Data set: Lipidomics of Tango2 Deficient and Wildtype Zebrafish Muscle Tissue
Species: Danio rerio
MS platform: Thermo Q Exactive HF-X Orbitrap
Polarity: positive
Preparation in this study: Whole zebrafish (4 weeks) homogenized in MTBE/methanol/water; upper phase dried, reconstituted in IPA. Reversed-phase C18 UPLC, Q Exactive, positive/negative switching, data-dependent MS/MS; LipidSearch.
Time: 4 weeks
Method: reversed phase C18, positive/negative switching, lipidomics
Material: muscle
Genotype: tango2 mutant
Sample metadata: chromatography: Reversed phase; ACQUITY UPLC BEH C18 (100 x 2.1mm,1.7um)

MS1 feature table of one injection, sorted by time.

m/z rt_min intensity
919.7403 11.96 4.4e6
685.6248 11.96 4.1e6
819.6948 11.98 7.1e7
837.6853 11.98 3.0e7
875.7126 11.98 2.8e7
392.2924 11.98 2.3e7
1460.1427 11.98 1.5e7
925.7295 11.98 1.0e7
294.3156 11.98 9.7e6
802.6761 11.98 9.0e6
355.3203 11.98 6.5e6
773.5896 11.98 4.1e6
923.7145 11.98 4.0e6
928.7588 11.98 3.7e6
696.6500 12.01 3.7e7
826.6692 12.01 3.4e7
626.6092 12.01 2.7e7
864.6458 12.01 2.5e7
678.6397 12.01 2.1e7
858.7047 12.01 1.9e7
756.5906 12.01 1.8e7
882.6606 12.01 1.7e7
848.6160 12.01 1.6e7
776.6142 12.01 1.4e7
365.3051 12.01 1.4e7
752.6394 12.01 1.2e7
608.5975 12.01 1.1e7
926.7391 12.01 1.0e7
700.5882 12.01 8.3e6
707.5976 12.01 6.9e6
1546.2198 12.01 6.6e6
670.5457 12.01 6.0e6
1009.7660 12.01 5.9e6
683.5629 12.01 5.2e6
935.7412 12.01 5.1e6
854.6645 12.03 7.2e7
832.6450 12.03 6.6e7
838.6303 12.03 4.5e7
629.5506 12.03 3.2e7
812.6158 12.03 3.1e7
954.7232 12.03 2.9e7
762.6375 12.03 2.6e7
972.7335 12.03 2.5e7
677.5724 12.03 1.4e7
801.6864 12.03 1.4e7
567.4409 12.03 1.0e7
933.7439 12.03 9.5e6
367.3209 12.03 9.3e6
645.5797 12.03 4.8e6
1632.2880 12.05 3.2e7
1606.2723 12.05 2.5e7
1658.3034 12.05 2.2e7
1042.7237 12.05 1.7e7
850.6664 12.05 1.3e7
591.5675 12.05 5.3e6
652.6242 12.07 7.9e7
832.6876 12.07 7.6e7
1629.3262 12.07 6.1e7
337.2736 12.07 5.0e7
930.6929 12.07 3.7e7
1603.3129 12.07 3.0e7
1684.3210 12.07 1.5e7
1836.3915 12.07 1.2e7
1833.4227 12.07 1.1e7
218.8175 12.07 8.5e6
669.6286 12.07 7.4e6
947.9119 12.07 7.4e6
296.2948 12.07 5.5e6
278.2843 12.07 4.4e6
662.6437 12.07 4.4e6
871.5736 12.09 7.5e7
1626.3638 12.09 7.1e7
808.6666 12.09 6.1e7
775.6727 12.09 4.1e7
795.6751 12.09 3.4e7
928.7079 12.09 2.8e7
1681.3577 12.09 2.4e7
946.7172 12.09 2.3e7
851.6378 12.09 1.6e7
848.6623 12.09 8.7e6
1573.2624 12.09 4.9e6
680.6528 12.09 4.2e6
967.8802 12.11 2.4e7
386.3419 12.11 4.1e6
602.5873 12.13 8.3e7
1600.3498 12.13 4.8e7
688.5875 12.13 2.8e7
782.6077 12.13 2.2e7
671.5577 12.13 2.0e7
1655.3447 12.13 1.6e7
852.6834 12.13 9.5e6
642.5799 12.13 8.3e6
584.5772 12.13 8.0e6
702.6157 12.13 5.0e6
1574.3341 12.15 5.7e7
620.5978 12.15 4.0e7
769.6590 12.15 3.3e7
653.5506 12.15 2.7e7
565.5194 12.15 2.5e7
327.2894 12.15 2.3e7
